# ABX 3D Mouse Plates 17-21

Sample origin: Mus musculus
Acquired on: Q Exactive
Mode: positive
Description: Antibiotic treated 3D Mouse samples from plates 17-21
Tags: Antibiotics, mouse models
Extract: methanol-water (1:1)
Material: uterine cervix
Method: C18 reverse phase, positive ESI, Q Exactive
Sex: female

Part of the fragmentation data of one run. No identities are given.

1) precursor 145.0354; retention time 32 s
122.0192: I = 100
103.0542: I = 38
84.9599: I = 17
126.9554: I = 10
97.0075: I = 8
121.9662: I = 6
78.9972: I = 3
104.0576: I = 3

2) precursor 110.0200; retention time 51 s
87.0041: I = 100
77.9990: I = 13
72.9373: I = 13
69.9343: I = 10
96.0095: I = 7
90.9478: I = 6
88.0044: I = 5

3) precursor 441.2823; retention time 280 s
441.2840: I = 100
269.1357: I = 47
169.0470: I = 23
297.1298: I = 23
323.1476: I = 13
241.1042: I = 4
156.0395: I = 3
96.0183: I = 3
295.1531: I = 3
188.0292: I = 2
239.1271: I = 2
211.0938: I = 2
236.9907: I = 2
275.1458: I = 2
170.0501: I = 2
65.0204: I = 1

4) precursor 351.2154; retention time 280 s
351.2137: I = 100
93.0700: I = 12
81.0703: I = 12
95.0858: I = 10
277.2164: I = 9
71.0859: I = 8
133.1013: I = 7
79.0545: I = 7
67.0547: I = 7
145.1008: I = 7
109.8825: I = 6

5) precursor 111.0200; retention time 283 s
88.0044: I = 100
87.0042: I = 49
97.0096: I = 43
70.9582: I = 36
70.9422: I = 23
89.0021: I = 17
69.9343: I = 16
88.9685: I = 12
88.9525: I = 7
98.0074: I = 7
77.9990: I = 6
55.9351: I = 4
72.9378: I = 3
90.9480: I = 3

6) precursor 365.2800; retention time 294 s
365.2781: I = 100
307.2730: I = 59
126.0531: I = 47
262.2142: I = 40
138.0549: I = 38
240.2327: I = 25
168.0637: I = 8
210.0444: I = 7
56.0592: I = 5

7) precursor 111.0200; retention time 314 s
88.0044: I = 100
87.0042: I = 61
97.0097: I = 39
70.9582: I = 21
70.9422: I = 19
89.0021: I = 16
69.9344: I = 9
77.9990: I = 7
98.0072: I = 7
88.9524: I = 7
96.0095: I = 6
88.9685: I = 5

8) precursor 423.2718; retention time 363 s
423.2729: I = 100
349.1457: I = 57
252.2690: I = 25
367.1566: I = 17
350.1511: I = 8
269.1367: I = 7
406.2739: I = 6
368.1582: I = 6
254.9201: I = 5
108.8697: I = 4
55.9037: I = 4

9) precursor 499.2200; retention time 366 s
184.0734: I = 100
185.0770: I = 46
186.0778: I = 44
86.0965: I = 16
124.9996: I = 8
351.1825: I = 4
187.0803: I = 3

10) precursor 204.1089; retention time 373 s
113.9637: I = 100
131.9743: I = 37
112.9666: I = 11
154.9902: I = 8
72.9375: I = 4

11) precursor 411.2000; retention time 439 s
411.2038: I = 100
215.0211: I = 76
157.0159: I = 70
243.0161: I = 65
229.0365: I = 59
189.0056: I = 58
181.0523: I = 54
185.0108: I = 50
257.0313: I = 47
195.0670: I = 43
201.0059: I = 40
336.1698: I = 40
130.9999: I = 40
167.0367: I = 40
171.0313: I = 37
229.0004: I = 33
203.0202: I = 32
199.0263: I = 27
143.0003: I = 27
145.0157: I = 27
174.9901: I = 25
153.0208: I = 24

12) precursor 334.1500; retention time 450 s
189.0058: I = 100
225.0424: I = 62
174.9901: I = 43
334.1535: I = 39
203.0202: I = 33
157.0162: I = 32
279.0890: I = 27
140.9844: I = 25
185.0109: I = 22
170.9954: I = 21
199.0264: I = 17
223.0264: I = 16
331.1342: I = 9
131.0001: I = 9
332.1405: I = 8
143.0005: I = 8
243.0527: I = 8
193.0524: I = 8
90.9479: I = 7
169.0159: I = 7
179.0361: I = 7
72.9376: I = 7
